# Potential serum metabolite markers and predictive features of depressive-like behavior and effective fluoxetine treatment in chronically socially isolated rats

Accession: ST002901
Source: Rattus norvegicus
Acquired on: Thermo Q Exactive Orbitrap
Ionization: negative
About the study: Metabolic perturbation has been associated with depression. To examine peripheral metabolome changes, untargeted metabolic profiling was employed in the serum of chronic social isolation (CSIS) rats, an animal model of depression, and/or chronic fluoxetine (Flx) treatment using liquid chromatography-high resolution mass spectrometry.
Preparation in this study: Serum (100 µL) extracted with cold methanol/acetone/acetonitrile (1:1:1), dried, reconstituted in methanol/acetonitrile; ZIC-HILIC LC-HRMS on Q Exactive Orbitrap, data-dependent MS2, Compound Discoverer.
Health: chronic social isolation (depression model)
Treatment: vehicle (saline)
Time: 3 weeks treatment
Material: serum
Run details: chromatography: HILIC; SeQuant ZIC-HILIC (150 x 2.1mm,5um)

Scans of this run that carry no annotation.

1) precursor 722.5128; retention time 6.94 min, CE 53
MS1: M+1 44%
722.5129:100; 606.4069:9; 496.7255:10; 474.1279:10; 403.3033:9; 357.0014:13; 174.8657:9; 158.1755:9; 137.9184:8; 91.9746:40; 78.9594:100

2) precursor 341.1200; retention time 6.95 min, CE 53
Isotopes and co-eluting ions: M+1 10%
273.8450:84; 271.1288:73; 267.1075:68; 247.9335:67; 229.1221:66; 144.8236:62; 61.9882:100

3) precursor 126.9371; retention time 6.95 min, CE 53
82.9465:100; 74.5398:59; 63.2648:54; 62.8484:45; 61.5674:41; 50.5964:53

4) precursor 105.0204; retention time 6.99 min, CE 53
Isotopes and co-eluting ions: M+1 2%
105.0206:100; 75.0090:33; 75.0054:6; 72.9932:37; 59.0137:17

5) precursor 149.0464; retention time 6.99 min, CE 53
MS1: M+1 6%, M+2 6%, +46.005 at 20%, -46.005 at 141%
149.0465:76; 120.4216:48; 89.0250:100; 79.2252:44; 75.5697:41; 61.2620:36; 60.4619:34

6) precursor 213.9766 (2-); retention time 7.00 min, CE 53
269.0412:8; 268.0376:27; 267.0308:5; 239.0356:5; 213.9771:3; 211.0403:8; 174.5000:9; 173.9985:36; 167.0511:5; 134.0209:3; 132.0231:6; 91.9731:6; 79.9577:100

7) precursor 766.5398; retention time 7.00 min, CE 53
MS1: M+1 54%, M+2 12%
766.5417:100; 529.8940:13; 425.1376:13; 354.1511:12; 283.2641:16; 78.9593:98

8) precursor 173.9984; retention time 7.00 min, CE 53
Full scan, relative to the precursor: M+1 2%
167.3369:10; 152.3439:12; 91.9752:44; 79.9576:100; 72.3832:8; 71.4724:9; 68.7909:7; 67.5613:7; 59.1532:8; 55.8686:8

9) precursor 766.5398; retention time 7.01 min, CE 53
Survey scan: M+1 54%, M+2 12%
383.2256:32; 252.2892:26; 177.8397:30; 102.9274:24; 91.9774:67; 91.9715:39; 78.9594:100; 65.0740:24

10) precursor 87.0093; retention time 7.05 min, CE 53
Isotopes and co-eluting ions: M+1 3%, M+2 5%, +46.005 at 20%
87.0097:100; 81.7976:20; 80.1016:20; 65.1104:20; 50.4834:17

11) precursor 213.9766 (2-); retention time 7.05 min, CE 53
269.0412:40; 268.0378:41; 268.0080:9; 188.2295:9; 174.9995:12; 174.4997:9; 89.5565:9; 81.9536:31; 79.9577:100; 66.7791:9; 59.2401:8; 55.2315:9

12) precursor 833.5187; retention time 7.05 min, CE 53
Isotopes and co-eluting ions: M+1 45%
833.5211:39; 568.4345:4; 279.2331:12; 274.0849:4; 255.2328:15; 241.0123:8; 152.9974:6; 96.9706:10; 91.9742:18; 78.9594:100

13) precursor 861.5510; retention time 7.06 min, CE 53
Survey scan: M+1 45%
861.5525:42; 400.1910:4; 283.2643:15; 279.2325:10; 241.0127:5; 152.9971:4; 96.9705:10; 91.9751:11; 78.9595:100

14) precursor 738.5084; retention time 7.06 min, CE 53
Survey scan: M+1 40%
738.5056:73; 340.9034:37; 270.8601:28; 91.9769:91; 91.9708:42; 78.9594:100

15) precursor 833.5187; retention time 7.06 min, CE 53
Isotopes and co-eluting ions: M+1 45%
673.9288:8; 671.5980:7; 353.3485:7; 279.2330:8; 255.2318:12; 152.9966:10; 109.9965:6; 96.9705:7; 78.9594:100

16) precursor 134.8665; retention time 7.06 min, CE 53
134.8670:100; 114.0875:16; 102.9191:19; 75.9751:17; 53.9985:16

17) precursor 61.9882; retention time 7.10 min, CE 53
61.9883:100

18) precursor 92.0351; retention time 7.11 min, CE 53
92.0352:100; 74.8799:18; 52.9341:15

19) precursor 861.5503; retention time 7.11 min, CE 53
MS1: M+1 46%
649.9993:3; 529.2117:3; 284.2669:5; 283.2642:9; 279.2329:8; 241.0121:4; 96.9705:8; 91.9773:9; 78.9593:100

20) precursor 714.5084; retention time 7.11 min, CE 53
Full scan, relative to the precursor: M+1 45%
714.5092:100; 415.9445:19; 279.2334:36; 241.1414:19; 78.9594:93; 58.0779:17; 57.0375:14

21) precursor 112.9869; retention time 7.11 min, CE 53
91.9774:88; 91.9716:68; 76.0046:35; 68.9957:100

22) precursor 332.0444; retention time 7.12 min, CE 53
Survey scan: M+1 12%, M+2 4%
332.0450:38; 244.1205:18; 91.9757:71; 79.9579:21; 74.0249:100

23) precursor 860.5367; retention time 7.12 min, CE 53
860.5435:44; 291.7290:8; 232.0518:6; 96.9706:11; 93.9815:6; 78.9594:100; 78.0773:6

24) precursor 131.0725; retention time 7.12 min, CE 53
131.0725:75; 90.6737:35; 85.0665:100; 65.8943:35; 61.1889:32; 51.1445:33

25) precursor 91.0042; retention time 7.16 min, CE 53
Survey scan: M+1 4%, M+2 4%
83.0416:100; 71.9725:99; 53.9438:85

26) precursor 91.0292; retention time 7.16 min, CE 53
91.0292:100; 71.1792:16; 69.9985:16; 55.6707:16; 54.0389:15

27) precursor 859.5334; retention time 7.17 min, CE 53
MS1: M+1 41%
859.5336:45; 706.3661:4; 636.9152:3; 563.9547:4; 482.2865:3; 281.2485:13; 255.2333:3; 110.9219:3; 96.9706:10; 91.9775:7; 91.9716:7; 78.9594:100

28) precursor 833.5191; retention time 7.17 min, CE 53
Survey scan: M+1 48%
604.2346:4; 537.1373:4; 458.1661:4; 281.2498:6; 256.2357:5; 255.2337:10; 241.0131:5; 154.1943:3; 152.9973:6; 117.8819:3; 96.9705:9; 78.9593:100

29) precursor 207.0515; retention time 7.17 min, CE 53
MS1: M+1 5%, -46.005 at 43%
194.5495:56; 87.0096:100; 73.2263:42; 50.2879:43

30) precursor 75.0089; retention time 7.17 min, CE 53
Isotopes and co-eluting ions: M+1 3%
75.0090:100; 63.4478:17; 60.0698:18; 54.7431:14
